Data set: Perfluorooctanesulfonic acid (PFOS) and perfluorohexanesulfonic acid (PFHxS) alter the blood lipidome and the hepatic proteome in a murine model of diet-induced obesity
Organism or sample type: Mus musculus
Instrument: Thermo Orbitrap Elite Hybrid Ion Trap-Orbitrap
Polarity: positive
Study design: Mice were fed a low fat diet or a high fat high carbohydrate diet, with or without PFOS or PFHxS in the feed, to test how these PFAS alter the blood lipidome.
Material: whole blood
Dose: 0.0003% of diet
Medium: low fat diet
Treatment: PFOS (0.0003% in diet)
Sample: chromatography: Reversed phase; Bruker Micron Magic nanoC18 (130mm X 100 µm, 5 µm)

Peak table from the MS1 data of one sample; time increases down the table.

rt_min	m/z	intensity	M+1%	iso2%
50.55	525.180	1.6e4	-	-
50.55	1061.227	1.6e4	-	-
50.55	555.191	1.5e4	-	-
50.55	917.161	1.3e4	-	-
50.55	1056.271	1.3e4	103	95
50.55	435.079	1.1e4	-	-
50.55	485.113	1.1e4	-	-
50.55	689.230	1.1e4	-	-
50.55	596.222	1.1e4	-	-
50.62	812.609	1.8e4	58	-
50.62	563.110	1.7e4	-	-
50.62	395.367	1.6e4	-	-
50.62	577.518	1.5e4	-	-
50.62	471.135	1.5e4	-	-
50.62	459.136	1.1e4	-	-
50.69	369.085	1.5e4	-	-
50.69	441.298	1.2e4	-	-
50.69	381.297	1.1e4	-	-
50.75	354.347	1.1e4	-	-
50.75	413.266	1.1e4	-	-
50.75	415.357	9.3e3	-	-
50.75	769.557	7.0e3	-	-
50.82	455.350	1.5e4	-	-
50.82	603.534	1.3e4	-	-
50.82	790.556	1.3e4	-	-
50.82	774.637	1.2e4	-	-
50.82	718.537	1.2e4	-	-
50.82	748.189	1.0e4	-	-
51.00	785.650	8.2e3	-	-
51.00	745.556	5.8e3	-	-
51.00	790.534	5.7e3	-	-
51.07	438.298	1.2e4	-	-
51.07	792.551	1.0e4	-	-
51.14	732.553	1.6e4	-	-
51.14	832.581	1.5e4	-	-
51.14	703.573	1.1e4	-	-
51.14	787.667	9.9e3	-	-
51.14	811.666	9.4e3	-	-
51.14	590.321	8.0e3	-	-
51.14	516.306	7.8e3	-	-
51.14	766.537	5.7e3	-	-
51.14	812.540	5.4e3	-	-
51.21	813.682	1.9e4	53	-
51.21	768.553	1.8e4	-	-
51.21	524.370	1.7e4	37	-
51.21	746.604	1.1e4	-	-
51.21	496.340	9.5e3	-	-
51.21	363.022	6.5e3	-	-
51.21	752.558	5.4e3	-	-
51.21	411.094	5.1e3	-	-
51.21	738.646	5.0e3	-	-
51.21	604.538	4.6e3	-	-
51.28	775.596	4.7e3	-	-
51.35	468.308	1.2e4	-	-
51.35	812.611	7.3e3	-	-
51.35	401.341	4.8e3	-	-
51.35	455.313	3.6e3	-	-
51.35	605.550	3.5e3	-	-
51.35	368.388	3.0e3	-	-
51.42	464.313	5.6e3	-	-
51.50	385.178	3.1e3	-	-
51.50	368.425	2.8e3	-	-
51.57	376.395	1.8e4	30	-
51.57	622.513	1.1e4	35	-
51.57	364.261	6.6e3	-	-
51.57	652.192	2.8e3	-	-
51.57	367.335	2.5e3	-	-
51.57	360.066	2.0e3	-	-
51.57	444.104	1.7e3	-	-
51.64	391.091	4.8e3	-	-
51.64	432.884	3.4e3	-	-
51.64	389.251	2.6e3	-	-
51.64	368.234	1.7e3	-	-
51.64	371.358	1.6e3	-	-
51.64	390.277	1.6e3	-	-
51.78	450.298	4.7e3	26	-
51.78	359.069	2.7e3	-	-
51.86	386.399	1.2e3	-	-
51.89	354.347	1.9e3	-	-
51.89	701.548	1.1e3	-	-
51.89	475.151	9.3e2	-	-
51.95	439.203	1.0e3	-	-
51.95	378.094	9.1e2	-	-
51.95	441.334	8.8e2	-	-
51.99	430.913	2.5e3	-	-
51.99	591.324	1.1e3	-	-
52.04	550.328	6.1e3	35	-
52.04	371.162	5.2e3	-	-
52.04	353.268	1.7e3	-	-
52.04	392.292	1.5e3	-	-
52.04	570.344	1.0e3	-	-
52.04	419.038	9.8e2	-	-
52.08	385.274	1.8e3	-	-
52.08	461.952	8.3e2	-	-
52.08	791.625	8.1e2	-	-
52.08	730.159	7.9e2	-	-
52.11	768.135	9.0e2	-	-
52.11	547.358	8.8e2	-	-
52.16	358.150	8.5e2	-	-
52.19	729.140	8.3e2	-	-
